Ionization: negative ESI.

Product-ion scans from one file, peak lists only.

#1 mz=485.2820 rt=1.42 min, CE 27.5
strong (>30%): 485.282
medium (5-30%): 112.986

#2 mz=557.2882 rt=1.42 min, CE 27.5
strong (>30%): 329.247

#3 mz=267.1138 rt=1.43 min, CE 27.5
strong (>30%): 252.090 267.114

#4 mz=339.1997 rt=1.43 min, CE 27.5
strong (>30%): 339.199
medium (5-30%): 102.957
weak (<5%): 183.012

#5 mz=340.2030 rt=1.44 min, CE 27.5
strong (>30%): 340.203

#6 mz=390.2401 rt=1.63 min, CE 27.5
strong (>30%): 390.239
medium (5-30%): 69.147 102.957

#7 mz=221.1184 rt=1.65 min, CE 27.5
strong (>30%): 192.079 221.118
medium (5-30%): 193.087

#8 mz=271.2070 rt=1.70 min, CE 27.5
strong (>30%): 151.113 271.203

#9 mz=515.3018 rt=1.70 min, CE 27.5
strong (>30%): 68.917

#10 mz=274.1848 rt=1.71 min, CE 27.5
strong (>30%): 76.023

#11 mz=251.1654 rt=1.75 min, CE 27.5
strong (>30%): 120.960 153.092 194.095

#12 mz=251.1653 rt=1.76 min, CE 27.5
strong (>30%): 153.092 251.166

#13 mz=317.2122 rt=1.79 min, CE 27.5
strong (>30%): 112.986
medium (5-30%): 317.210

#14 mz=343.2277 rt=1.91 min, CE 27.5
strong (>30%): 206.898

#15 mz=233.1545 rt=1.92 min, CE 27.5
strong (>30%): 233.154
weak (<5%): 68.942 69.041

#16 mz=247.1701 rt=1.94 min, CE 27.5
strong (>30%): 247.170

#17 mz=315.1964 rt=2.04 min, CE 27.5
strong (>30%): 315.196
medium (5-30%): 161.097

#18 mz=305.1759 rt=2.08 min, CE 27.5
strong (>30%): 305.176

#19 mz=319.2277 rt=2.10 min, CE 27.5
strong (>30%): 69.039 319.228

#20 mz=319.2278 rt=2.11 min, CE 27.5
strong (>30%): 68.920

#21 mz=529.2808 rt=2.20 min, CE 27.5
strong (>30%): 69.020

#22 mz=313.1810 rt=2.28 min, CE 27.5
strong (>30%): 313.181
medium (5-30%): 91.022

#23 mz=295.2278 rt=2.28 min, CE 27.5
strong (>30%): 59.014 158.978 295.228

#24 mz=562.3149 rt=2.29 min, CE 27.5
strong (>30%): 277.217

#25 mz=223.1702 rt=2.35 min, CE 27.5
strong (>30%): 158.987 223.170
medium (5-30%): 68.940

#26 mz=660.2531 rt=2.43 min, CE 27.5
strong (>30%): 98.334

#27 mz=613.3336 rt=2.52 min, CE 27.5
strong (>30%): 69.192

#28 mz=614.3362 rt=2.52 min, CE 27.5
strong (>30%): 69.076

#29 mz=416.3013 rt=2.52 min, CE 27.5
strong (>30%): 69.051 227.201

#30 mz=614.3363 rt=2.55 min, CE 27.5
strong (>30%): 68.951

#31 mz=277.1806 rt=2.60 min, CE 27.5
strong (>30%): 277.181

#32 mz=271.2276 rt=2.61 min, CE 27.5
strong (>30%): 59.014 271.227

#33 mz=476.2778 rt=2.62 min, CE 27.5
strong (>30%): 279.233
medium (5-30%): 98.336

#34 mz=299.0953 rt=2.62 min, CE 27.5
strong (>30%): 99.926 115.921 116.928 299.095

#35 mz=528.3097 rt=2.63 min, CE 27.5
strong (>30%): 303.233
medium (5-30%): 259.243

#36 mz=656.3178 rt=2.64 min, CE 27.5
strong (>30%): 68.948 112.986

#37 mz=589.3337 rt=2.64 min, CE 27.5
strong (>30%): 68.903 68.944 69.046 112.986 304.236

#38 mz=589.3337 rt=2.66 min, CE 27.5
strong (>30%): 112.985 304.236

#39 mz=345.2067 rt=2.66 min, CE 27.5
strong (>30%): 345.207
medium (5-30%): 68.948 205.160

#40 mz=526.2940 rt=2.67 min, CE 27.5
strong (>30%): 69.048 329.248

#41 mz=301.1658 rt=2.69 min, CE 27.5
strong (>30%): 217.072 301.166
medium (5-30%): 285.135

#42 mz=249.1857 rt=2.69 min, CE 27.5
strong (>30%): 112.986
medium (5-30%): 249.186

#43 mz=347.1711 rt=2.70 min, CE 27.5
strong (>30%): 68.896 301.166

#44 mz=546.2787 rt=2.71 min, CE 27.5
strong (>30%): 68.915

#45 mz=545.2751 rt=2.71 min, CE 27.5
strong (>30%): 163.076

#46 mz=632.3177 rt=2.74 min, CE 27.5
strong (>30%): 69.153

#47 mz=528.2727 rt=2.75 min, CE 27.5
strong (>30%): 303.233
medium (5-30%): 259.242

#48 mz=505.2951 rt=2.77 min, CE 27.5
strong (>30%): 279.233 280.236

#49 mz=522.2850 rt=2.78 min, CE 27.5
strong (>30%): 61.988
medium (5-30%): 69.039

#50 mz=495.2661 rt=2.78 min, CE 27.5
strong (>30%): 68.946

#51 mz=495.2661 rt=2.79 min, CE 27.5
strong (>30%): 68.977

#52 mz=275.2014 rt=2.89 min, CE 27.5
strong (>30%): 69.044 275.201

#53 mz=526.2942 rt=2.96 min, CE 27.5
strong (>30%): 69.005 329.248

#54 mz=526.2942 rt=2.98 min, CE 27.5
strong (>30%): 68.899 241.217

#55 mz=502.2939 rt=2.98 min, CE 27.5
strong (>30%): 69.195 305.248
medium (5-30%): 69.092 98.335

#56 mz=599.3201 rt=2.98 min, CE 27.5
strong (>30%): 599.318

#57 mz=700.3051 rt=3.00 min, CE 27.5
strong (>30%): 69.005 112.986

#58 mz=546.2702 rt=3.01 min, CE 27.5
strong (>30%): 61.988 69.055

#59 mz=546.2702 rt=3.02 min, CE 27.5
strong (>30%): 61.988 69.193

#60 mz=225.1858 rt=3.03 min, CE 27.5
strong (>30%): 68.938 225.186
medium (5-30%): 69.039

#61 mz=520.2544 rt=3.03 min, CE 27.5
strong (>30%): 69.026 112.986

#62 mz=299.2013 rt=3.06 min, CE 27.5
strong (>30%): 299.201
medium (5-30%): 69.048

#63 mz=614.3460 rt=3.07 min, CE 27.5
strong (>30%): 68.952

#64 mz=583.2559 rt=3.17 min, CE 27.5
strong (>30%): 285.124
medium (5-30%): 69.190 98.334

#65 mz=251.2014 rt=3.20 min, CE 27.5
strong (>30%): 120.960 251.201

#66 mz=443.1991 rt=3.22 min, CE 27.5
strong (>30%): 102.957 443.199

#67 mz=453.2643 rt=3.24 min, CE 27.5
strong (>30%): 112.986 256.236 453.264
medium (5-30%): 180.973 248.960 255.233

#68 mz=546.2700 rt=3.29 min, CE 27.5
strong (>30%): 69.157

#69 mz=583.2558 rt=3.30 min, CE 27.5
strong (>30%): 285.124

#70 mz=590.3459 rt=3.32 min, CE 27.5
strong (>30%): 98.336 305.249

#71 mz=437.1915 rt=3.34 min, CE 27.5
strong (>30%): 112.986 301.218 369.206

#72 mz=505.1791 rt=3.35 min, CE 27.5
strong (>30%): 112.986 280.236 369.204

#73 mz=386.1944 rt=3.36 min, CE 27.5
strong (>30%): 61.988
medium (5-30%): 68.931

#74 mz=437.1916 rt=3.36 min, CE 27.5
strong (>30%): 112.986 301.217 369.204

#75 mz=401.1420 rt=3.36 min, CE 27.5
strong (>30%): 99.926 115.921 116.928 129.976
medium (5-30%): 61.988

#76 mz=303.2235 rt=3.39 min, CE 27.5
strong (>30%): 303.225

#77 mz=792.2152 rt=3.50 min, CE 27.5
strong (>30%): 69.269 98.335 112.985

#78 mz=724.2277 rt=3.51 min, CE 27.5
strong (>30%): 98.335 112.986

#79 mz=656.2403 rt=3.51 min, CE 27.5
strong (>30%): 69.026 69.050 112.986 255.233 452.279

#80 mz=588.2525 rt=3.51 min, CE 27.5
strong (>30%): 255.233 452.277
medium (5-30%): 112.986

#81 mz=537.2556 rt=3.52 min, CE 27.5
strong (>30%): 61.988 68.924 101.024 129.976 255.233
medium (5-30%): 69.056

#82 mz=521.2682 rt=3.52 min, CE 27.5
strong (>30%): 112.986 255.233 256.236 453.282
medium (5-30%): 248.959

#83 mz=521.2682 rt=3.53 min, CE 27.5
strong (>30%): 112.986 255.232 256.236 453.282
medium (5-30%): 69.031

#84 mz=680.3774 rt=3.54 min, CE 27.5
strong (>30%): 68.955

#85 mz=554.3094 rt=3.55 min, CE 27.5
strong (>30%): 101.024

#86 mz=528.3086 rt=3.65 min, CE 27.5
strong (>30%): 69.001 331.265

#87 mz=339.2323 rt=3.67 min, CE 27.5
strong (>30%): 163.113 339.234

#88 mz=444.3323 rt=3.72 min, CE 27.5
strong (>30%): 255.233
medium (5-30%): 68.998 98.335

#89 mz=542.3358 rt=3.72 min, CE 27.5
strong (>30%): 255.233 256.236 257.239 482.315

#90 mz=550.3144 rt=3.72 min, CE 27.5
strong (>30%): 68.925 115.040

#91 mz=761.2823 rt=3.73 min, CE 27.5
strong (>30%): 61.988 129.976
medium (5-30%): 112.986

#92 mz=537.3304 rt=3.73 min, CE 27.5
strong (>30%): 255.232

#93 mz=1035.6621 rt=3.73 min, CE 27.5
strong (>30%): 255.233 480.309

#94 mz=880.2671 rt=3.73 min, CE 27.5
strong (>30%): 112.986 248.960
medium (5-30%): 68.912 98.334

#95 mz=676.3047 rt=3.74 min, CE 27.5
strong (>30%): 112.986
medium (5-30%): 69.000 69.156 180.973

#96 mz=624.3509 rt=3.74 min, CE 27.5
strong (>30%): 101.024 255.232

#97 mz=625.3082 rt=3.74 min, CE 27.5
strong (>30%): 61.988 101.024 129.976

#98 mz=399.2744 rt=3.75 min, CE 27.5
strong (>30%): 68.909

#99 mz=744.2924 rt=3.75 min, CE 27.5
strong (>30%): 112.986
medium (5-30%): 69.017 69.048 180.973

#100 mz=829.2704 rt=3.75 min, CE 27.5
strong (>30%): 61.988 129.976
